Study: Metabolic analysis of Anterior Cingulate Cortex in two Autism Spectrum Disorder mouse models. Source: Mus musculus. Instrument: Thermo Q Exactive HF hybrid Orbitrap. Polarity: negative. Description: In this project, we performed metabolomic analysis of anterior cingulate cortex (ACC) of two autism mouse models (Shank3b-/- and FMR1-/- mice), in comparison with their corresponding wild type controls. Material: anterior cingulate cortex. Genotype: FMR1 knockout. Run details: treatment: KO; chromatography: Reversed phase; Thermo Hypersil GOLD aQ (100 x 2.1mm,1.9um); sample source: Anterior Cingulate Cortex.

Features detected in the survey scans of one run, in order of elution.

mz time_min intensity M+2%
353.2163 14.79 3.3e5 -
375.2363 14.79 2.8e5 -
313.2214 14.79 2.6e5 -
556.3271 14.79 2.4e5 -
418.2475 14.79 2.4e5 -
138.5907 14.79 2.4e5 -
645.3909 14.79 2.3e5 -
436.2563 14.79 2.2e5 -
175.0209 14.79 2.2e5 -
731.3103 14.79 2.0e5 -
152.0196 14.79 1.8e5 -
532.3004 14.79 1.8e5 -
323.2600 14.79 1.8e5 -
138.8383 14.79 1.7e5 -
235.0394 14.79 1.7e5 -
201.8595 14.79 1.5e5 -
133.0097 14.79 1.4e5 -
162.9320 14.79 1.3e5 -
157.0876 14.79 1.2e5 -
204.9428 14.81 7.2e5 -
626.2786 14.81 7.0e5 -
387.1479 14.81 6.5e5 -
444.2438 14.81 6.1e5 -
136.8921 14.81 5.6e5 -
435.1342 14.81 5.5e5 -
158.9392 14.81 5.5e5 -
305.0493 14.81 5.4e5 -
161.9360 14.81 5.3e5 -
488.2512 14.81 4.9e5 -
307.0425 14.81 4.2e5 -
489.2476 14.81 3.7e5 -
130.0176 14.81 3.6e5 -
264.0346 14.81 3.6e5 -
260.0460 14.81 3.6e5 -
494.3265 14.81 3.3e5 -
163.0403 14.81 3.2e5 -
114.9345 14.81 3.1e5 -
491.2407 14.81 3.0e5 -
244.9547 14.81 3.0e5 -
216.0387 14.81 2.9e5 -
487.2546 14.81 2.7e5 -
419.2445 14.81 2.5e5 -
222.0230 14.81 2.4e5 -
174.0246 14.81 2.4e5 -
265.0305 14.81 2.4e5 -
229.9429 14.81 2.3e5 -
218.9585 14.81 2.3e5 -
231.0508 14.81 2.2e5 -
234.0427 14.81 2.1e5 -
377.2321 14.81 2.1e5 -
536.3009 14.81 2.1e5 -
391.2265 14.81 1.9e5 -
150.0239 14.81 1.9e5 -
176.0202 14.81 1.7e5 -
223.0192 14.81 1.7e5 -
443.0663 14.81 1.7e5 -
197.0228 14.81 1.6e5 -
119.9248 14.81 1.2e5 -
634.3735 14.81 1.1e5 -
465.2473 14.81 1.1e5 -
431.1552 14.82 5.9e5 -
445.2404 14.82 5.2e5 28
358.2968 14.82 4.7e5 -
276.0541 14.82 3.4e5 -
203.9464 14.82 3.3e5 -
573.2088 14.82 3.2e5 -
250.1449 14.82 3.0e5 -
217.8543 14.82 2.9e5 -
149.0246 14.82 2.9e5 -
430.1589 14.82 2.8e5 -
243.9582 14.82 2.8e5 -
443.2475 14.82 2.7e5 -
366.3022 14.82 2.6e5 -
878.5006 14.82 2.4e5 -
162.0440 14.82 2.3e5 -
145.0297 14.82 2.3e5 -
277.0510 14.82 2.3e5 -
325.2756 14.82 2.1e5 -
275.0578 14.82 2.0e5 -
763.3280 14.82 1.9e5 -
463.2520 14.82 1.8e5 -
132.0133 14.82 1.7e5 -
421.1366 14.82 1.7e5 -
230.8698 14.82 1.6e5 -
464.2502 14.82 1.6e5 -
165.8378 14.82 1.6e5 -
214.8599 14.82 1.5e5 -
868.6062 14.82 1.2e5 -
236.9778 14.82 1.2e5 -
116.9060 14.82 1.0e5 -
352.2863 14.84 5.8e5 -
313.2396 14.84 3.1e5 -
230.9395 14.84 2.8e5 -
1091.4897 14.84 2.4e5 -
866.5928 14.84 2.3e5 -
445.1712 14.84 1.5e5 -
800.5833 14.85 6.6e5 -
405.1744 14.85 3.4e5 -
411.2736 14.86 9.4e5 -
387.2527 14.86 7.2e5 -
